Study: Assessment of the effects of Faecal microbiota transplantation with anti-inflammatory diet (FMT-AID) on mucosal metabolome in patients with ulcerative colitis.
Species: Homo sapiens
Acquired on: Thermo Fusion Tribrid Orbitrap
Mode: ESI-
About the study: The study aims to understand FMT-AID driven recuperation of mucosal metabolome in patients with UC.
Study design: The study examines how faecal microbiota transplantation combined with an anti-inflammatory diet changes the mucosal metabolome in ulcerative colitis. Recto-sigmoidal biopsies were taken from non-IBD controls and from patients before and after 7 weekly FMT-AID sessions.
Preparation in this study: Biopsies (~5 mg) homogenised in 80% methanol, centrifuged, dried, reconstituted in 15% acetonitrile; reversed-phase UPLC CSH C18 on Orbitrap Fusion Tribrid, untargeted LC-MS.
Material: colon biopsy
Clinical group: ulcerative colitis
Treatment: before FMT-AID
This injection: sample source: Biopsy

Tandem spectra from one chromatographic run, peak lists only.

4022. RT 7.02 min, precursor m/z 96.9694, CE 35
59.061 3,
78.959 100,
79.957 77

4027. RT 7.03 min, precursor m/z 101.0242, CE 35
59.075 83,
83.931 100

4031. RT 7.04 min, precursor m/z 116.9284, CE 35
59.014 2,
71.050 2,
73.029 8,
99.926 100,
100.926 2,
116.928 83

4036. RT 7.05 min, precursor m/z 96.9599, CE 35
78.959 54,
79.957 48,
87.000 2,
96.960 100

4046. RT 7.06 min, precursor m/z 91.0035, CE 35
53.943 87,
55.075 100,
55.987 83,
61.016 81,
64.032 99

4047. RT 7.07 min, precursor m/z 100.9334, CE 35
57.034 35,
83.931 35,
88.871 25,
98.039 22,
100.933 100

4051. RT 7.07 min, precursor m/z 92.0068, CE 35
55.720 88,
81.643 100

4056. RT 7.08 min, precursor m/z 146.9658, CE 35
61.988 100,
69.047 2,
87.021 2,
101.024 3,
102.932 4

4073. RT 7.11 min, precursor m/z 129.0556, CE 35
61.988 11,
85.029 11,
97.931 13,
98.939 100,
125.896 7,
129.056 11

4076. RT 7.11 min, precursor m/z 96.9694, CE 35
51.059 2,
61.950 2,
78.959 100,
79.957 79

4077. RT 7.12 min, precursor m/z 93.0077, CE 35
50.789 95,
51.112 94,
52.230 96,
52.959 92,
67.434 100,
89.327 91

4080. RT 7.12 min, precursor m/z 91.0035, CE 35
52.977 100,
57.304 77,
58.661 87,
62.306 75,
63.654 84,
73.138 93,
75.527 84,
82.542 82,
83.017 98,
86.807 81
